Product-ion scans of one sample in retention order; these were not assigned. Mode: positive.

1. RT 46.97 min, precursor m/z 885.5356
184.0706 999
283.0150 490
540.4653 169
284.0180 141
664.4577 128
625.5089 107
285.0188 98
603.5200 84
185.0747 71
339.2836 30
602.5157 27
269.2209 24
723.5289 23
124.9982 21

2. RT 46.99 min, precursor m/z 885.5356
625.6575 999
723.6835 778
283.0658 395
603.6843 279
867.6516 182
800.6293 168
624.6963 167
284.1022 128
184.0923 115
285.1018 106
825.6973 74
576.4216 72
826.6771 71
709.4033 68

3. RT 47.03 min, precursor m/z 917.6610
470.4312 999
471.4489 917
469.4308 873
830.5702 568
899.7410 431
881.8951 395
900.6111 310
611.3575 270
657.6150 215
899.1227 207
829.6932 174
577.6733 169
551.2711 159
287.0513 155

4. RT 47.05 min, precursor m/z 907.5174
647.5338 999
282.9779 167
625.4944 108
848.5844 80
665.6572 34
390.1037 27

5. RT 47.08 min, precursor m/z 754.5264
183.9916 999
695.5671 424
571.6198 89
723.5190 74
653.5179 59
696.7433 58
694.4341 50
693.4620 45
508.6129 45
736.3690 41
737.7283 35
605.2874 33
655.8484 32
630.6743 29

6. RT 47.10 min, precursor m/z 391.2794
373.3236 999
279.1064 421
372.3814 365
195.1558 352
239.2641 297
305.2574 291
376.1655 228
285.3418 192
207.1690 163
261.1604 136
315.3695 124
251.1451 97
295.1675 78
265.0435 67

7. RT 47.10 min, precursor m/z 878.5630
184.0706 999
793.4839 465
791.4382 133
146.9795 89
294.0468 72
323.8645 67
776.3150 66
107.9345 60
775.5023 60
478.7871 59
360.3697 57
207.9636 56
481.9521 56
439.9890 55

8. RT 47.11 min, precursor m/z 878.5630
819.7310 999
791.6716 467
793.6742 428
834.7777 97
861.0483 81
287.0214 79
859.8073 76
679.6881 73
653.8912 73
562.5145 72
792.5964 72
870.1152 62
676.6605 59
777.6857 42

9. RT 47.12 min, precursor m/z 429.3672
165.0887 999
429.3668 330
163.1096 178
205.1195 141
191.1039 112
177.0886 107
219.1349 102
98.9830 91
149.0941 75
175.1094 64
233.1503 56
401.3364 48
247.1661 40
201.1246 40

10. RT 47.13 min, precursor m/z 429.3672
165.0451 999
411.3558 380
401.3376 342
205.0705 243
163.0477 208
219.0800 114
318.8817 111
191.0590 80
233.1307 72
317.2336 70
175.0709 69
303.2408 65
177.0484 59
345.2631 59

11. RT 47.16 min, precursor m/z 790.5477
605.7359 999
184.0852 744
772.6703 653
649.5420 461
731.5431 343
773.7994 260
747.6377 208
692.7117 120
667.3914 116
591.5828 96
756.8018 86
774.6687 77
657.7157 77
184.9369 76

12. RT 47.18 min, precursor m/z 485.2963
467.3175 999
468.4126 478
427.3033 270
392.9670 264
306.1690 254
441.3900 228
424.1427 203
307.2020 198
466.4257 191
476.3778 157
453.2353 150
454.9283 120
421.4057 103
477.4836 102

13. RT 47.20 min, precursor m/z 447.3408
289.1744 999
141.0782 588
307.1897 157
99.1010 91
85.1160 78
148.9673 28

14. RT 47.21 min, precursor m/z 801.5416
219.1656 999
784.6428 482
783.7330 306
741.8102 230
184.1061 179
759.5372 122
724.4349 117
660.6052 100
682.4062 82
757.9495 82
448.3573 81
723.5336 80
616.5953 80
203.1720 70

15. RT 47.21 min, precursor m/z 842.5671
262.3036 999
782.9603 964
825.7141 964
183.9988 769
783.6213 657
657.7292 652
834.0505 623
518.7103 478
807.4894 478
731.2429 412
680.5493 412
487.1755 376
779.3574 370
463.1820 364

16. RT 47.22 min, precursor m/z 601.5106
95.0843 999
93.0686 599
109.0997 561
121.0995 431
107.0841 399
123.1152 259
97.0999 226
135.1148 223
91.0531 213
119.0840 161
105.0685 161
163.1460 143
601.5102 124
131.0836 120

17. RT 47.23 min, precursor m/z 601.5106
601.5112 999
345.2239 563
339.2186 446
289.2213 127
527.5927 115
271.1931 112
239.1609 110
319.2203 97
265.2580 90
263.2661 78
313.2813 77
163.1408 71
175.2067 66
327.2676 60

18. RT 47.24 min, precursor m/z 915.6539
469.2803 999
897.6426 102
898.8843 59
855.6793 50
755.5952 48
871.5060 32
286.9333 32
852.6333 32
655.5012 31
770.5348 31
809.6107 27
695.4812 25
715.3721 25
793.4159 25

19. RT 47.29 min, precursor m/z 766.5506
625.5242 999
749.5986 246
707.5591 240
184.0616 183
748.5081 109
341.2971 65
708.4816 60
668.5687 52
406.3214 49
723.4996 42
388.4081 39
705.5482 37
583.5365 36
706.4907 32

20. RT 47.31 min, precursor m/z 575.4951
575.4959 999
95.0844 594
109.0998 392
121.0995 361
135.1149 352
97.0999 273
123.1152 265
313.2692 199
149.1301 160
265.2489 154
137.1305 148
237.2180 140
111.1153 137
107.0841 116

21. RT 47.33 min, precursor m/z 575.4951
313.2089 999
265.1966 426
237.1996 297
501.4661 163
339.2902 158
557.3429 139
247.2101 104
321.3555 96
319.2994 91
245.1607 84
293.2041 84
341.3577 76
519.4750 76
135.1505 70

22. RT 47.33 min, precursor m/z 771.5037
313.2695 999
339.2847 921
120.9646 578
184.0708 462
433.2264 165
459.2420 149
195.0001 108
95.0845 68
185.0743 56
361.2668 56
257.2442 56
109.0998 52
123.1153 36
97.1000 35

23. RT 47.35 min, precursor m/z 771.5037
459.2281 999
433.2333 812
753.5189 114
313.2823 56
339.3406 50
183.9830 26
712.5198 24
361.2845 22

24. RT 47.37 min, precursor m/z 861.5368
844.5273 999
775.5132 824
700.5895 365
845.5129 325
602.5067 282
777.5076 213
632.3841 198
802.4377 174
841.3156 170
824.4991 167
476.3133 163
805.4268 162
834.6631 138
677.6694 137

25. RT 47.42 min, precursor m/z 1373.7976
1354.7955 999
503.0695 896
1184.7993 785
862.5220 426
664.3135 393
1092.3662 370
1239.1229 313
777.1775 310
1286.6265 285
1335.2618 279
1263.6235 260
1264.2826 244
396.4534 231
1038.0969 222

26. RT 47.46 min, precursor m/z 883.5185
623.5322 999
282.9899 599
601.5789 243
641.6252 44

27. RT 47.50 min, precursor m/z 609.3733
591.4493 999
592.4494 459
281.3362 356
225.1677 199
492.2830 193
367.3496 175
565.3941 168
549.4484 167
351.4187 165
113.0102 155
553.4360 142
455.5493 136
325.2204 120
309.3777 115

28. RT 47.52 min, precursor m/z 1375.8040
1010.8763 999
1216.7478 831
1004.7776 767
1085.7070 603
658.6399 589
1357.5149 555
1290.7247 511
1333.2980 503
494.1520 444
1272.1174 413
1100.1152 388
1176.2012 370
730.5024 311
905.5459 271

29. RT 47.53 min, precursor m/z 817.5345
184.0706 999
219.1711 418
327.2481 243
283.0154 187
328.2512 144
198.9712 112
185.0740 106
111.0423 63
514.3374 59
535.5016 47
163.1099 42
94.1169 29
305.0227 29
304.0624 28

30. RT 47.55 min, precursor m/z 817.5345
535.6105 999
598.5458 412
282.9990 335
799.6619 279
758.7906 272
514.4524 262
198.9377 248
513.4962 206
631.6466 168
773.7455 136
537.0840 124
634.4616 124
532.3700 109
759.5417 103

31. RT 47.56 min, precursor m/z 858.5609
184.0884 999
659.4503 513
598.6592 442
799.7014 374
673.6904 349
282.9813 289
631.5767 205
839.7985 137
840.7983 122
841.5695 113
576.5263 108
697.5591 100
771.7209 91
237.2326 90

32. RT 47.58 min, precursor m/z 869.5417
609.5789 999
851.7112 304
782.6791 304
662.6887 184
784.6105 135
810.8550 130
627.6488 124
813.5353 110
786.5405 96
386.8043 90
463.2170 75
647.4971 73
833.9910 73
819.5256 72

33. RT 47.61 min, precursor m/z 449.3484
290.1731 999
291.1346 855
141.1079 560
142.1351 457
449.3495 356
309.1591 254
289.2160 252
431.4287 179
308.2484 116
143.1543 87
432.3339 51
150.0890 47
307.2380 44
405.4439 43

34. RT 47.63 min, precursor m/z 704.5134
184.0112 999
185.0358 114
687.1683 74
617.9312 32
625.5370 27
673.5971 26
575.5477 26
633.4955 26
266.2840 25
606.6414 25
525.4184 24
627.6374 23
449.3070 23
647.7648 22

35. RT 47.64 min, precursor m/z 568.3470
551.3804 999
550.4633 653
427.7805 229
508.4235 104
549.5673 65
522.4203 54
559.7808 51
510.4615 47
506.5710 46
511.8156 43
351.1932 39
394.3948 39
477.2945 33
435.3630 32

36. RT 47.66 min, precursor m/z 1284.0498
803.1685 999
1265.1796 805
702.9804 744
1253.5022 727
603.2284 656
1241.0161 590
943.3170 582
1156.5853 557
1251.0768 525
1191.7567 517
397.9481 516
1276.6729 472
1197.5383 457
863.7097 429

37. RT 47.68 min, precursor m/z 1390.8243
1372.9131 999
1360.1530 693
1349.3455 646
1327.2062 392
893.3081 324
945.1586 322
747.4484 284
1303.9117 256
1306.1124 249
343.8965 219
1143.9850 202
1081.9657 197
1167.8104 194
777.5492 189

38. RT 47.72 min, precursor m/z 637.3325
637.3325 999
431.1687 468
367.1984 150
581.2328 113
311.1364 99
184.0707 95
375.1072 79
337.1880 55
281.1265 46
525.1707 39
385.2088 37
255.0744 19
393.0819 18
353.1830 16

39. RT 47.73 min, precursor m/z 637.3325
581.2897 999
431.2217 702
375.0663 389
385.1837 69
319.1306 48
337.1837 43
525.2684 41
281.2494 29
325.1890 27
582.2016 24
375.7195 21

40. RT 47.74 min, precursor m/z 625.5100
625.5093 999
95.0843 818
341.3007 623
109.0997 583
119.0840 555
91.0531 530
105.0685 471
93.0687 443
131.0837 368
339.2850 359
133.0994 351
121.0995 318
107.0843 283
117.0683 252

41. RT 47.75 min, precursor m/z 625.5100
341.3816 999
339.2951 694
313.3068 132
361.3200 99
269.2819 75
393.3577 71
203.1754 62
239.2520 48
369.3559 45
199.1659 42
437.2259 40
171.2119 39
295.2747 33
173.1597 28

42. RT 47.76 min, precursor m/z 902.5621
884.2389 999
885.7975 527
843.7861 494
842.6398 307
717.9760 259
603.4831 241
699.0924 237
867.6378 232
885.0377 225
815.5061 218
817.4757 209
601.8229 184
875.1428 183
641.0599 162

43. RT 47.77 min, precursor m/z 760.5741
575.5464 999
184.0201 328
701.5348 137
576.2328 34
742.5931 26
699.4950 25
619.5862 24

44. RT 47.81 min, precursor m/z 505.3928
487.5082 999
446.3112 512
445.3140 435
488.4282 361
457.4996 308
337.4074 287
428.4364 274
489.2667 271
299.0781 231
442.4748 218
496.9373 205
239.2622 181
375.3398 170
455.4653 167

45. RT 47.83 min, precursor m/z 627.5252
95.0844 999
121.0995 773
627.5248 704
93.0687 644
109.0998 595
107.0842 508
135.1150 458
97.1000 348
163.1459 330
265.2487 245
123.1152 241
149.1304 226
91.0531 224
105.0685 206

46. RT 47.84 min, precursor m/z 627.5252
345.3176 999
265.1501 384
341.2565 304
340.3269 202
321.3305 192
271.3170 191
289.2604 178
339.3949 162
609.3822 152
159.1833 143
553.6176 143
247.2284 130
203.2135 129
163.1433 119

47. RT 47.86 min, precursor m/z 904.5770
819.7285 999
287.0238 423
887.8689 244
886.7261 142
699.3638 117
844.9536 90
820.6387 79
745.6383 71
860.7443 71
753.8048 71
689.4839 68
845.7654 67
666.7933 65
833.6128 59

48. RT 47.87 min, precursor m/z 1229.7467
1142.4951 999
1170.6754 862
699.2897 748
1212.7997 669
1016.5664 613
782.8016 498
1050.6586 385
1214.8361 310
1071.4398 282
249.8414 260
703.2965 211
341.3369 156
600.3650 154
586.9054 146

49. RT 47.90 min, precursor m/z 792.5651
733.6583 999
184.0730 483
774.4868 380
606.6965 157
451.6578 149
585.6675 148
694.6572 142
757.0161 120
775.7305 118
545.4969 112
489.2716 101
607.6011 101
643.5483 99
651.4058 96

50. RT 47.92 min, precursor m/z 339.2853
339.2845 999
95.0843 347
97.0999 287
121.0995 242
109.0998 236
135.1149 229
149.1303 125
107.0841 109
111.1154 103
93.0687 93
123.1151 91
265.2487 71
163.1458 58
247.2385 56

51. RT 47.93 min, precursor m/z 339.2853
265.2372 999
247.2827 569
321.3809 150
135.1365 143
109.0753 136
121.1332 133
163.1868 104
149.0982 101
81.0746 81
123.1498 80
191.1501 77
125.1379 63
177.2309 56
165.1672 48

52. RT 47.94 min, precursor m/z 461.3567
307.2473 999
321.2888 853
443.3831 780
141.1362 643
444.4422 378
303.2232 260
402.2365 208
445.5432 192
403.3753 156
279.1205 152
429.2949 151
417.9604 147
167.0053 137
85.0929 117

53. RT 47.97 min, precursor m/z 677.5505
184.0668 999
659.5209 257
537.2050 143
567.4119 116
557.3702 109
492.4413 102
237.1038 84
421.4581 82
615.2935 76
479.4864 61
495.7816 56
660.4678 46
526.1840 46
315.3240 45

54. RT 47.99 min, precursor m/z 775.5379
184.0621 999
757.8267 214
716.5284 111
715.6849 105
721.8105 79
475.7771 73
696.6216 63
676.5059 57
185.0452 49
677.8713 46
339.3194 40
617.4458 37
656.4312 35
612.6210 30

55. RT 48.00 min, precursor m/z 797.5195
339.2845 999
459.2418 591
120.9645 332
361.2660 127
184.0706 87
195.0000 53
222.0104 28
441.2315 25
265.2487 21

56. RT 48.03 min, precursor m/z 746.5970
183.9749 999
728.6136 223
737.2009 80
508.4397 74
591.5831 64
583.5468 62
691.4022 60
573.5348 57
723.6141 55
636.6886 53
518.2186 50
734.1964 48
718.8181 47
729.7520 45

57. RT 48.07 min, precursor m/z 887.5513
184.0706 999
627.5250 179
185.0737 113
571.4914 46
207.0580 24
141.9528 24
250.0649 24
800.4927 24
144.9010 22

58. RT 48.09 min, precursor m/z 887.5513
627.6360 999
869.7255 206
183.9963 85
868.7402 84
625.5743 80
345.1713 80
702.8008 61
299.0164 56
582.4514 56
399.9721 56
827.4529 54
700.8608 53
628.3123 52
860.7843 45

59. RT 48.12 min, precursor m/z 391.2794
373.3769 999
321.3130 505
279.1889 458
347.3587 211
285.2400 169
309.3615 128
345.3168 128
95.0325 117
149.0899 115
326.1562 103
337.3062 99
97.1279 94
319.1068 92
151.0966 90

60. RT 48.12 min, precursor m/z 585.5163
237.0759 999
238.0765 886
239.0723 749
240.0735 391
585.5161 232
313.0906 79
312.0944 72
314.0924 48
203.1762 36
95.0843 34
119.0842 33
311.0935 33
269.2224 32
287.2331 32

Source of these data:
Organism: Homo sapiens
Instrument: LTQ Orbitrap Velos
Preparation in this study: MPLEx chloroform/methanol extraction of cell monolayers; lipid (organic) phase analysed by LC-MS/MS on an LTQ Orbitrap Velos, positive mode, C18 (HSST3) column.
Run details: method: lipidomics LC-MS/MS, positive mode, C18 column, LTQ Orbitrap Velos; material: cultured lung cells, lipid extract; treatment: pandemic H1N1 influenza virus (Cal04); extract: MPLEx chloroform/methanol, organic phase (lipids); strain: Calu-3; time: 12 h
Dataset: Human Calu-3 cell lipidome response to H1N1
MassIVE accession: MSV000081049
